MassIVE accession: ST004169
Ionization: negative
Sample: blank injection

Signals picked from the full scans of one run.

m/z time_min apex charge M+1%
111.007 14.66 4.8e4 - -
128.966 14.66 3.6e4 - -
222.041 14.70 1.6e5 - -
122.992 14.73 1.4e5 - -
124.001 14.73 6.0e4 - -
99.044 14.73 5.5e4 - -
87.027 14.73 4.9e4 - -
194.904 14.73 4.9e4 - -
83.993 14.73 4.4e4 - -
237.004 14.73 2.8e4 - -
152.045 14.77 4.6e4 - -
76.969 14.77 3.3e4 - -
133.086 14.80 5.4e4 - -
181.024 14.80 4.8e4 - -
189.004 14.80 3.2e4 - -
118.007 14.83 7.7e4 - -
265.147 14.83 6.3e4 - -
173.044 14.83 4.0e4 - -
136.008 14.87 1.1e5 - -
140.964 14.87 6.0e4 - -
77.013 14.87 5.8e4 - -
200.911 14.87 5.1e4 - -
215.020 14.87 4.9e4 - -
261.015 14.90 5.9e4 - -
202.012 14.90 4.3e4 - -
136.019 14.94 1.3e5 - -
125.003 14.94 9.2e4 - -
178.024 14.94 6.2e4 - -
295.020 14.94 5.2e4 - -
208.015 14.97 1.2e5 - -
180.007 14.97 1.0e5 - -
299.042 14.97 9.6e4 - -
238.107 14.97 5.6e4 - -
154.049 14.97 4.3e4 - -
197.030 14.97 4.0e4 - -
150.054 14.97 4.0e4 - -
255.026 14.97 3.8e4 - -
141.029 14.97 3.5e4 - -
261.028 14.97 3.1e4 - -
168.030 15.01 5.9e4 - -
119.000 15.01 5.8e4 - -
155.045 15.01 4.6e4 - -
103.997 15.01 4.3e4 - -
170.017 15.01 3.4e4 - -
196.934 15.04 5.4e4 - -
92.024 15.08 8.3e4 - -
149.988 15.08 8.3e4 - -
124.994 15.08 6.8e4 - -
224.929 15.08 6.7e4 - -
149.009 15.08 5.5e4 - -
257.238 15.11 4.8e4 - -
338.053 15.11 3.9e4 - -
118.040 15.14 7.2e4 - -
124.050 15.14 4.3e4 - -
130.057 15.14 3.5e4 - -
153.012 15.14 3.2e4 - -
222.041 15.18 1.4e5 - -
136.008 15.18 1.3e5 - -
150.000 15.18 1.1e5 - -
149.987 15.18 9.6e4 - -
112.014 15.18 4.2e4 - -
162.955 15.18 3.4e4 - -
164.034 15.18 3.3e4 - -
260.041 15.18 3.3e4 - -
222.914 15.21 8.9e4 - -
263.031 15.21 5.2e4 - -
216.004 15.21 5.0e4 - -
194.951 15.21 4.6e4 - -
165.054 15.21 4.5e4 - -
165.006 15.21 4.0e4 - -
290.901 15.25 8.1e4 - -
124.993 15.25 8.0e4 - -
79.955 15.25 4.5e4 - -
152.045 15.25 4.3e4 - -
134.960 15.25 4.3e4 - -
227.164 15.25 4.0e4 - -
228.999 15.28 5.1e4 - -
266.042 15.28 4.9e4 - -
162.029 15.28 4.6e4 - -
343.032 15.31 5.0e4 - -
88.987 15.31 3.2e4 - -
340.094 15.35 5.3e4 - -
243.025 15.35 3.0e4 - -
132.055 15.38 9.9e4 - -
208.035 15.38 8.4e4 - -
237.090 15.38 4.0e4 - -
311.167 15.41 1.2e5 - -
297.152 15.41 7.0e4 - -
133.051 15.41 6.1e4 - -
265.147 15.41 5.5e4 - -
179.055 15.41 5.3e4 - -
85.011 15.44 7.4e4 - -
140.034 15.44 6.0e4 - -
196.035 15.44 3.7e4 - -
241.180 15.44 3.6e4 - -
160.060 15.47 5.3e4 - -
116.981 15.47 5.2e4 - -
168.065 15.47 3.2e4 - -
136.008 15.51 1.3e5 - -
178.933 15.51 8.2e4 - -
197.030 15.51 4.2e4 - -
138.055 15.51 4.1e4 - -
227.005 15.51 3.9e4 - -
255.026 15.51 3.5e4 - -
204.912 15.55 8.6e4 - -
156.101 15.55 5.6e4 - -
184.960 15.55 3.2e4 - -
248.079 15.58 7.4e4 - -
124.000 15.58 6.7e4 - -
125.002 15.58 6.6e4 - -
239.128 15.58 5.5e4 - -
178.024 15.58 5.0e4 - -
96.987 15.58 3.5e4 - -
211.133 15.61 4.2e4 - -
261.149 15.61 3.5e4 - -
140.977 15.65 8.0e4 - -
166.956 15.68 1.6e5 - -
116.958 15.68 1.0e5 - -
244.905 15.68 1.0e5 - -
310.876 15.68 9.3e4 - -
312.913 15.68 5.8e4 - -
118.040 15.68 5.3e4 - -
147.001 15.68 3.5e4 - -
416.840 15.72 7.8e4 - -
350.868 15.72 6.2e4 - -
440.858 15.72 5.8e4 - -
120.019 15.72 5.8e4 - -
95.984 15.72 5.6e4 - -
110.071 15.72 5.1e4 - -
330.893 15.72 5.1e4 - -
92.024 15.72 4.7e4 - -
238.036 15.72 4.1e4 - -
165.065 15.72 3.6e4 - -
189.023 15.72 3.5e4 - -
170.959 15.72 3.5e4 - -
418.863 15.72 3.4e4 - -
187.133 15.72 3.2e4 - -
172.014 15.72 2.9e4 - -
294.902 15.75 1.5e5 - -
112.050 15.75 5.8e4 - -
99.044 15.75 4.8e4 - -
227.164 15.75 4.4e4 - -
281.042 15.75 3.9e4 - -
88.047 15.75 3.9e4 - -
76.969 15.75 3.7e4 - -
126.029 15.75 3.2e4 - -
122.966 15.79 1.4e5 - -
272.921 15.79 7.7e4 - -
206.949 15.79 7.5e4 - -
125.003 15.79 7.1e4 - -
506.829 15.79 5.1e4 - -
159.001 15.79 3.2e4 - -
172.105 15.82 5.8e4 - -
168.101 15.82 4.1e4 - -
202.951 15.86 6.8e4 - -
114.935 15.86 5.6e4 - -
297.242 15.86 4.3e4 - -
239.128 15.86 3.2e4 - -
154.049 15.89 5.6e4 - -
325.021 15.89 5.6e4 - -
249.149 15.89 4.9e4 - -
111.007 15.89 4.6e4 - -
338.053 15.89 3.0e4 - -
98.965 15.93 1.7e5 - -
262.906 15.93 8.6e4 - -
246.929 15.93 6.9e4 - -
125.023 15.93 3.2e4 - -
208.044 15.96 6.2e4 - -
312.010 15.96 5.8e4 - -
124.993 15.96 5.5e4 - -
241.047 15.96 4.1e4 - -
147.029 15.96 3.0e4 - -
328.877 16.00 6.6e4 - -
135.001 16.00 5.5e4 - -
107.035 16.00 5.1e4 - -
116.042 16.00 4.1e4 - -
139.974 16.03 1.1e5 - -
279.026 16.03 4.6e4 - -
119.000 16.03 4.5e4 - -
170.017 16.03 4.1e4 - -
224.914 16.03 3.7e4 - -
150.000 16.07 9.1e4 - -
136.021 16.07 5.2e4 - -
177.988 16.07 4.7e4 - -
152.045 16.07 3.8e4 - -
142.086 16.07 3.8e4 - -
144.029 16.07 3.8e4 - -
294.178 16.07 3.3e4 - -
140.993 16.07 3.0e4 - -
228.999 16.07 2.8e4 - -
182.930 16.10 4.5e4 - -
242.175 16.10 4.1e4 - -
127.050 16.13 4.6e4 - -
111.044 16.13 3.9e4 - -
234.157 16.13 3.8e4 - -
110.006 16.13 3.8e4 - -
133.086 16.17 5.3e4 - -
198.014 16.17 5.1e4 - -
172.096 16.17 4.4e4 - -
178.024 16.17 4.2e4 - -
216.004 16.17 4.0e4 - -
266.042 16.17 3.8e4 - -
187.132 16.17 3.6e4 - -
180.957 16.21 1.0e5 - -
92.024 16.21 7.1e4 - -
237.090 16.21 3.9e4 - -
177.091 16.24 6.4e4 - -
265.147 16.24 5.3e4 - -
361.094 16.24 4.4e4 - -
396.865 16.24 3.9e4 - -
176.934 16.24 3.7e4 - -
160.948 16.28 9.9e4 - -
183.101 16.28 5.2e4 - -
103.997 16.28 4.6e4 - -
165.065 16.28 3.2e4 - -
115.050 16.31 5.3e4 - -
124.002 16.31 5.3e4 - -
132.055 16.31 4.6e4 - -
94.028 16.31 4.4e4 - -
227.164 16.31 4.0e4 - -
165.054 16.31 3.8e4 - -
88.986 16.31 3.1e4 - -
124.993 16.34 7.6e4 - -
215.020 16.34 3.1e4 - -
141.029 16.42 4.5e4 - -
197.030 16.42 4.3e4 - -
179.009 16.42 3.9e4 - -
283.047 16.42 2.6e4 - -
299.042 16.45 3.7e4 - -
123.945 16.48 5.4e4 - -
233.020 16.48 4.0e4 - -
238.036 16.48 3.2e4 - -
281.041 16.48 3.1e4 - -
234.004 16.52 4.3e4 - -
163.038 16.52 3.8e4 - -
144.029 16.52 3.8e4 - -
118.008 16.55 5.5e4 - -
101.006 16.55 5.2e4 - -
77.013 16.55 5.1e4 - -
274.021 16.55 3.7e4 - -
129.029 16.62 7.0e4 - -
168.101 16.62 4.6e4 - -
135.971 16.62 2.9e4 - -
220.145 16.66 4.6e4 - -
153.091 16.66 4.2e4 - -
215.020 16.66 3.5e4 - -
308.026 16.69 3.8e4 - -
158.089 16.69 2.6e4 - -
169.122 16.73 5.3e4 - -
234.157 16.73 5.0e4 - -
224.914 16.73 4.6e4 - -
71.012 16.73 4.2e4 - -
141.054 16.73 3.6e4 - -
141.029 16.73 2.7e4 - -
186.157 16.76 3.4e4 - -
181.027 16.79 3.9e4 - -
155.992 16.79 3.9e4 - -
330.893 16.79 3.7e4 - -
88.047 16.79 3.6e4 - -
321.046 16.83 4.1e4 - -
115.050 16.86 5.4e4 - -
178.024 16.86 5.0e4 - -
110.071 16.86 4.9e4 - -
305.032 16.86 3.9e4 - -
150.054 16.86 3.8e4 - -
114.935 16.89 7.0e4 - -
125.003 16.89 6.5e4 - -
155.045 16.89 4.8e4 - -
249.015 16.89 3.5e4 - -
322.030 16.89 3.4e4 - -
129.018 16.89 2.8e4 - -
186.932 16.93 6.1e4 - -
208.035 16.93 5.8e4 - -
235.010 16.93 5.1e4 - -
112.014 16.93 3.8e4 - -
192.004 16.93 3.4e4 - -
124.993 16.96 5.7e4 - -
79.955 16.96 4.0e4 - -
172.014 16.96 3.5e4 - -
117.029 16.96 3.2e4 - -
100.986 16.96 2.7e4 - -
214.188 16.96 2.7e4 - -
136.050 17.00 7.4e4 - -
149.009 17.00 5.1e4 - -
122.035 17.00 5.0e4 - -
187.133 17.00 4.2e4 - -
138.981 17.00 3.6e4 - -
288.026 17.00 3.5e4 - -
241.180 17.00 3.1e4 - -
107.035 17.03 1.0e5 - -
97.039 17.03 4.9e4 - -
124.050 17.03 4.6e4 - -
82.040 17.03 4.2e4 - -
177.988 17.03 3.4e4 - -
134.023 17.07 2.6e4 - -
283.048 17.10 3.9e4 - -
184.060 17.10 3.8e4 - -
242.175 17.10 3.1e4 - -
163.038 17.10 3.0e4 - -
160.075 17.14 3.5e4 - -
297.242 17.14 2.7e4 - -
141.029 17.14 2.6e4 - -
94.028 17.17 3.6e4 - -
183.012 17.17 2.8e4 - -
95.984 17.21 5.5e4 - -
261.016 17.21 4.4e4 - -
287.004 17.21 3.8e4 - -
142.086 17.21 3.3e4 - -
331.021 17.21 3.3e4 - -
216.999 17.21 3.1e4 - -
225.004 17.21 3.1e4 - -
208.035 17.24 5.9e4 - -
196.934 17.24 5.4e4 - -
347.046 17.24 4.1e4 - -
168.040 17.24 3.6e4 - -
182.930 17.24 3.6e4 - -
294.902 17.24 3.6e4 - -
123.007 17.24 3.3e4 - -
167.052 17.24 2.7e4 - -
149.987 17.27 6.1e4 - -
205.158 17.27 4.9e4 - -
111.007 17.27 4.0e4 - -
322.030 17.27 3.9e4 - -
208.015 17.34 5.7e4 - -
206.948 17.34 4.4e4 - -
201.112 17.34 4.1e4 - -
220.010 17.34 3.9e4 - -
206.030 17.34 3.7e4 - -
184.014 17.38 5.0e4 - -
196.046 17.38 4.2e4 - -
316.042 17.38 3.3e4 - -
83.993 17.38 2.9e4 - -
122.034 17.41 1.1e5 - -
134.034 17.41 1.0e5 - -
208.035 17.41 5.6e4 - -
133.051 17.41 4.9e4 - -
152.993 17.41 4.0e4 - -
152.045 17.41 3.8e4 - -
237.025 17.45 6.4e4 - -
140.993 17.45 4.5e4 - -
165.054 17.45 4.2e4 - -
293.053 17.45 3.0e4 - -
310.876 17.45 2.8e4 - -
125.002 17.48 5.9e4 - -
252.027 17.48 5.2e4 - -
167.992 17.48 4.7e4 - -
154.049 17.48 4.1e4 - -
112.014 17.48 3.9e4 - -
82.040 17.48 2.9e4 - -
136.019 17.52 1.1e5 - -
150.000 17.52 9.3e4 - -
208.035 17.52 6.4e4 - -
222.028 17.52 5.2e4 - -
279.026 17.52 4.2e4 - -
216.004 17.52 3.6e4 - -
187.060 17.52 3.3e4 - -
158.943 17.52 2.9e4 - -
324.037 17.52 2.3e4 - -
238.107 17.55 6.5e4 - -
281.041 17.55 3.7e4 - -
116.042 17.55 3.2e4 - -
268.923 17.59 4.8e4 - -
135.002 17.59 4.5e4 - -
76.968 17.59 4.2e4 - -
261.149 17.59 3.7e4 - -
166.992 17.59 3.7e4 - -
142.086 17.59 3.5e4 - -
168.101 17.59 3.1e4 - -
140.964 17.62 5.3e4 - -
242.175 17.62 4.2e4 - -
148.050 17.66 6.7e4 - -
124.002 17.66 4.5e4 - -
168.040 17.66 3.7e4 - -
179.055 17.66 2.8e4 - -
225.004 17.66 2.8e4 - -
150.000 17.69 7.9e4 - -
174.917 17.69 4.4e4 - -
361.094 17.69 4.1e4 - -
160.908 17.69 4.0e4 - -
328.877 17.69 3.9e4 - -
158.907 17.69 3.9e4 - -
112.934 17.69 3.8e4 - -
111.007 17.69 3.4e4 - -
200.956 17.69 3.1e4 - -
156.907 17.73 1.1e5 - -
90.026 17.73 4.6e4 - -
141.054 17.73 3.9e4 - -
231.005 17.73 3.5e4 - -
187.133 17.73 3.3e4 - -
330.027 17.73 2.8e4 - -
149.987 17.76 6.1e4 - -
124.993 17.76 5.6e4 - -
120.019 17.76 4.2e4 - -
165.054 17.76 3.9e4 - -
147.018 17.76 3.2e4 - -
128.966 17.76 3.2e4 - -
243.024 17.76 2.7e4 - -
153.040 17.76 2.7e4 - -
123.007 17.76 2.6e4 - -
141.936 17.80 4.3e4 - -
